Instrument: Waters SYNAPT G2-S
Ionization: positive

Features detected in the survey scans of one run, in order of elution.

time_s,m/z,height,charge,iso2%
569,261.145,3.1e2,-,-
569,128.955,2.6e2,-,-
569,338.109,2.4e2,-,-
573,166.085,1.5e3,-,-
573,199.181,1.2e3,-,-
573,735.519,1.2e3,-,-
573,319.260,8.3e2,-,-
573,182.058,8.1e2,-,-
573,207.111,6.3e2,-,-
573,285.204,5.2e2,-,-
573,138.055,4.2e2,-,-
573,338.342,3.1e2,-,-
573,577.247,2.9e2,-,-
573,240.232,2.4e2,-,-
576,371.255,1.8e3,-,-
576,353.208,1.8e3,-,-
576,575.414,1.4e3,-,-
576,339.250,1.4e3,-,-
576,427.303,8.7e2,-,-
576,242.849,6.3e2,-,-
576,241.177,6.1e2,-,-
576,226.159,5.9e2,-,-
576,329.230,4.1e2,-,-
576,137.072,3.6e2,-,-
576,245.136,3.4e2,-,-
576,218.835,2.3e2,-,-
581,425.286,1.2e3,-,-
581,793.562,7.3e2,-,-
581,220.112,7.1e2,-,-
581,623.375,7.0e2,-,-
581,285.131,4.5e2,-,-
581,236.998,4.2e2,-,-
581,471.332,3.8e2,-,-
581,456.839,3.7e2,-,-
581,533.223,3.0e2,-,-
584,216.837,8.3e2,-,-
584,239.090,6.7e2,-,-
584,369.262,6.5e2,-,-
584,320.864,5.7e2,-,-
584,104.071,5.2e2,-,-
584,350.253,4.9e2,-,-
584,302.079,4.4e2,-,-
584,165.049,3.2e2,-,-
589,200.863,1.5e3,-,-
589,282.222,1.4e3,-,-
589,481.311,1.2e3,-,-
589,609.360,1.0e3,-,-
589,383.276,1.0e3,-,-
589,135.004,8.2e2,-,-
589,194.119,7.6e2,-,-
589,268.851,6.8e2,-,-
589,336.838,6.7e2,-,-
589,353.268,6.3e2,-,-
589,247.166,5.1e2,-,-
589,199.095,4.6e2,-,-
589,441.319,4.2e2,-,-
589,352.811,4.1e2,-,-
589,382.317,3.9e2,-,-
589,299.111,3.5e2,-,-
589,167.118,3.3e2,-,-
589,398.242,3.2e2,-,-
589,166.110,3.1e2,-,-
589,160.097,3.0e2,-,-
589,192.113,2.7e2,-,-
593,317.121,2.1e3,-,-
593,565.387,1.7e3,-,-
593,171.100,1.5e3,-,-
593,343.132,9.7e2,-,-
593,250.178,8.9e2,-,-
593,405.173,8.2e2,-,-
593,437.295,6.7e2,-,-
593,455.276,5.8e2,-,-
593,463.075,3.4e2,-,-
593,388.851,2.8e2,-,-
593,488.784,2.5e2,-,-
597,327.101,1.8e3,-,-
597,545.402,1.2e3,-,-
597,185.115,7.8e2,-,-
597,252.877,7.6e2,-,-
597,379.114,6.4e2,-,-
597,164.119,6.3e2,-,-
597,189.114,5.3e2,-,-
597,359.206,4.7e2,-,-
597,195.124,4.2e2,-,-
597,172.153,3.4e2,-,-
597,192.139,2.5e2,-,-
601,148.113,9.8e2,-,-
601,610.182,5.3e2,-,-
601,373.219,4.7e2,-,-
601,229.071,4.6e2,-,-
601,178.123,4.2e2,-,-
601,149.083,4.2e2,-,-
601,359.106,3.7e2,-,-
601,134.071,3.6e2,-,-
601,164.144,3.4e2,-,-
601,181.073,2.7e2,-,-
604,301.075,1.8e3,-,-
604,261.110,1.7e3,-,-
604,466.319,1.6e3,-,-
604,337.105,1.5e3,-,-
604,377.210,1.1e3,-,-
604,133.064,1.0e3,-,-
604,236.168,9.3e2,-,-
604,213.146,9.2e2,-,-
604,176.119,8.2e2,-,-
604,303.105,7.8e2,-,-
604,224.030,7.5e2,-,-
604,289.125,6.4e2,-,-
604,221.163,4.8e2,-,-
604,307.188,4.7e2,-,-
604,719.525,4.7e2,-,-
604,136.049,4.5e2,-,-
604,280.097,4.2e2,-,-
604,229.103,4.2e2,-,-
604,287.150,3.4e2,-,-
604,265.141,3.2e2,-,-
604,347.131,2.9e2,-,-
604,214.112,2.7e2,-,-
604,400.217,2.7e2,-,-
604,308.207,2.5e2,-,-
604,123.942,2.2e2,-,-
609,455.334,6.2e2,-,-
609,201.111,4.6e2,-,-
609,190.912,4.5e2,-,-
609,185.890,4.0e2,-,-
609,289.069,3.8e2,-,-
609,472.812,2.7e2,-,-
609,299.182,1.8e2,-,-
613,301.163,1.0e3,-,-
613,284.296,8.0e2,-,-
613,691.492,6.0e2,-,-
613,305.157,5.2e2,-,-
613,360.362,3.8e2,-,-
613,151.088,3.4e2,-,-
613,175.098,3.3e2,-,-
613,776.793,2.8e2,-,-
613,834.743,2.5e2,-,-
613,561.361,2.2e2,-,-
613,184.980,2.1e2,-,-
613,208.144,2.1e2,-,-
613,246.104,1.9e2,-,-
617,462.859,8.8e2,-,-
617,218.108,8.2e2,-,-
617,427.210,5.3e2,-,-
617,495.333,5.3e2,-,-
617,193.132,4.9e2,-,-
617,666.813,4.3e2,-,-
617,138.092,3.9e2,-,-
617,770.851,3.4e2,-,-
617,802.791,3.1e2,-,-
617,733.543,3.1e2,-,-
617,237.170,2.9e2,-,-
621,258.280,6.5e2,-,-
621,227.126,5.2e2,-,-
621,151.124,5.1e2,-,-
621,831.683,2.9e2,-,-
621,272.154,2.7e2,-,-
621,274.099,2.6e2,-,-
626,257.136,1.4e3,-,-
626,354.894,4.2e2,-,-
626,167.080,4.0e2,-,-
626,656.795,3.8e2,-,-
626,677.473,3.6e2,-,-
626,343.174,2.9e2,-,-
629,150.129,5.9e2,-,-
629,333.097,4.8e2,-,-
629,107.061,4.5e2,-,-
629,350.269,4.2e2,-,-
629,236.998,3.5e2,-,-
629,614.812,3.3e2,-,-
629,165.139,2.6e2,-,-
629,190.111,2.4e2,-,-
629,144.928,2.3e2,-,-
629,107.967,2.1e2,-,-
632,245.136,4.7e2,-,-
632,410.848,4.3e2,-,-
632,231.146,3.3e2,-,-
632,572.833,3.2e2,-,-
632,152.082,2.7e2,-,-
632,284.824,2.6e2,-,-
632,329.155,2.5e2,-,-
637,149.024,9.3e2,-,-
637,164.144,4.5e2,-,-
637,488.872,3.4e2,-,-
637,624.843,3.1e2,-,-
637,291.157,2.8e2,-,-
637,138.056,2.4e2,-,-
637,192.176,1.8e2,-,-
641,409.271,2.2e3,-,-
641,382.315,4.8e2,-,-
641,126.089,3.6e2,-,-
641,327.251,2.6e2,-,-
641,803.649,2.5e2,-,-
641,422.882,2.3e2,-,-
641,161.019,2.1e2,-,-
645,553.381,2.2e3,2,-
645,333.152,5.7e2,-,-
645,231.122,5.7e2,-,-
645,163.123,4.2e2,-,-
645,259.152,4.1e2,-,-
645,577.246,2.9e2,-,-
645,817.673,2.7e2,-,-
645,333.335,2.6e2,-,-
645,181.109,2.3e2,-,-
649,271.188,1.0e3,-,-
649,718.829,5.4e2,-,-
649,702.861,5.3e2,-,-
649,216.836,5.1e2,-,-
649,277.106,3.2e2,-,-
649,612.183,2.6e2,-,-
649,303.143,2.3e2,-,-
654,375.214,1.3e3,-,-
654,331.209,8.0e2,1,-
654,304.300,6.0e2,-,-
654,514.881,5.8e2,-,-
654,174.103,3.6e2,-,-
654,167.092,3.0e2,-,-
654,347.133,2.4e2,-,-
657,514.874,7.4e2,-,-
657,353.208,3.5e2,-,-
657,194.130,3.2e2,-,-
657,272.150,2.6e2,-,-
657,175.100,2.6e2,-,-
657,353.078,2.1e2,-,-
660,582.401,1.9e3,2,-
660,579.924,6.2e2,2,-
660,750.785,4.9e2,-,-
660,139.124,4.5e2,-,-
660,313.162,4.2e2,-,-
660,449.199,4.2e2,-,-
660,153.103,4.0e2,-,-
660,161.107,3.3e2,-,-
660,181.096,3.2e2,-,-
660,164.107,3.2e2,-,-
660,724.776,3.0e2,-,-
660,153.065,2.8e2,-,-
660,100.076,2.5e2,-,-
660,122.072,2.1e2,-,-
665,705.506,4.1e2,-,-
665,251.126,3.5e2,-,-
665,154.098,3.5e2,-,-
665,257.099,3.4e2,-,-
665,240.003,3.3e2,-,-
665,202.134,2.2e2,-,-
665,251.047,1.7e2,-,-
669,201.114,3.9e2,-,-
669,642.818,3.6e2,-,-
669,421.323,3.1e2,-,-
669,792.767,2.9e2,-,-
669,388.393,2.4e2,-,-
673,787.584,4.5e2,-,-
673,312.259,3.4e2,-,-
673,156.081,3.1e2,-,-
673,195.123,2.6e2,-,-
673,126.111,2.4e2,-,-
673,180.068,2.3e2,-,-
677,125.071,6.1e2,-,-
677,259.116,5.1e2,-,-
677,262.113,3.3e2,-,-
677,139.916,3.0e2,-,-
677,140.083,3.0e2,-,-
677,273.130,2.8e2,-,-
677,221.115,2.6e2,-,-
677,231.085,2.2e2,-,-
677,719.545,1.8e2,-,-
681,611.423,1.2e3,-,-
681,130.066,5.1e2,-,-
681,180.114,5.0e2,-,-
681,421.147,4.2e2,-,-
681,708.806,4.1e2,-,-
681,190.912,3.7e2,-,-
681,331.204,3.3e2,-,-
681,227.955,3.2e2,-,-
681,343.174,2.6e2,-,-
681,124.077,2.5e2,-,-
681,329.158,2.3e2,-,-
681,422.880,2.0e2,-,-
685,367.152,1.1e3,-,-
685,136.113,7.8e2,-,-
685,383.126,5.9e2,-,-
685,166.109,5.0e2,-,-
685,250.179,4.0e2,-,-
685,327.251,3.0e2,-,-
685,127.087,2.9e2,-,-
685,214.113,2.4e2,-,-
685,200.237,2.2e2,-,-
685,400.216,2.2e2,-,-
688,271.152,1.1e3,-,-
688,194.118,6.4e2,-,-
688,530.844,4.7e2,-,-
688,262.180,3.4e2,-,-
688,338.108,3.0e2,-,-
688,232.170,2.4e2,-,-
688,173.107,2.3e2,-,-
688,413.322,2.3e2,-,-
688,788.582,2.1e2,-,-
688,368.428,2.1e2,-,-
688,309.146,1.8e2,-,-
693,245.138,4.5e2,-,-
693,640.823,4.3e2,-,-
693,705.512,3.8e2,-,-
693,471.286,3.3e2,-,-
693,370.868,3.1e2,-,-
693,269.136,2.4e2,-,-
693,551.632,2.1e2,-,-
693,162.129,1.9e2,-,-
696,137.108,9.4e2,-,-
696,168.113,4.1e2,-,-
696,136.049,2.7e2,-,-
696,761.596,2.5e2,-,-
696,179.118,2.5e2,-,-
696,766.763,2.4e2,-,-
696,556.862,2.2e2,-,-
696,187.146,1.6e2,-,-
701,705.130,2.0e3,1,56
701,290.075,7.3e2,-,-
701,167.082,4.1e2,-,-
701,164.107,4.0e2,-,-
701,152.107,2.5e2,-,-
701,705.498,2.5e2,-,-
701,333.335,2.3e2,-,-
705,357.147,1.8e3,-,-
705,158.097,1.1e3,-,-
705,226.160,4.5e2,-,-
705,425.134,3.3e2,-,-
705,245.115,3.2e2,-,-
705,184.111,2.9e2,-,-
705,776.792,2.7e2,-,-
705,258.140,2.4e2,-,-
705,377.174,1.9e2,-,-
709,361.147,1.4e3,-,-
709,469.327,7.8e2,-,-
709,485.301,6.2e2,-,-
709,289.153,4.0e2,-,-
709,181.095,3.5e2,-,-
709,135.092,3.5e2,-,-
709,380.899,3.2e2,-,-
709,172.112,3.0e2,-,-
709,179.129,2.6e2,-,-
709,141.103,2.4e2,-,-
709,191.031,2.2e2,-,-
709,200.184,1.8e2,-,-
713,146.981,9.3e2,-,-
713,215.089,7.4e2,-,-
713,164.143,3.3e2,-,-
713,376.217,3.2e2,-,-
713,284.332,2.9e2,-,-
713,243.929,2.3e2,-,-
716,273.095,1.8e3,-,-
716,373.120,1.1e3,-,-
716,758.219,1.0e3,1,-
716,779.150,9.8e2,1,55
716,152.119,5.7e2,-,-
716,719.519,4.6e2,-,-
716,398.240,2.8e2,-,-
716,733.535,2.8e2,-,-
716,441.107,2.4e2,-,-
716,750.774,2.1e2,-,-
716,124.076,2.0e2,-,-
721,230.248,1.1e3,-,-
721,125.091,9.5e2,-,-
721,167.079,4.5e2,-,-
721,280.097,4.0e2,-,-
721,371.124,3.9e2,-,-
721,449.199,3.7e2,-,-
721,221.163,2.8e2,-,-
721,373.216,2.8e2,-,-
721,389.095,2.7e2,-,-
721,262.113,2.3e2,-,-
721,167.094,2.2e2,-,-
724,125.108,1.4e3,-,-
724,138.103,1.2e3,-,-
724,109.077,8.0e2,-,-
724,355.152,5.2e2,-,-
724,231.119,4.9e2,-,-
724,147.092,3.8e2,-,-
724,286.952,3.8e2,-,-
724,370.871,3.7e2,-,-
724,395.240,2.0e2,-,-
724,630.785,1.9e2,-,-
729,233.078,8.9e2,-,-
729,250.868,3.9e2,-,-
729,430.389,3.5e2,-,-
729,190.134,3.5e2,-,-
729,333.335,2.9e2,-,-
729,220.207,2.0e2,-,-
733,261.131,1.1e3,-,-
733,650.841,4.8e2,-,-
733,262.180,4.6e2,-,-
733,151.087,3.5e2,-,-
733,818.771,3.5e2,-,-
733,430.384,2.6e2,-,-
733,305.158,2.5e2,-,-
733,100.958,2.0e2,-,-
737,245.100,1.1e3,-,-
737,108.082,7.0e2,-,-
737,187.095,5.8e2,-,-
737,255.121,5.6e2,-,-
737,289.123,4.7e2,-,-
737,239.091,3.3e2,-,-
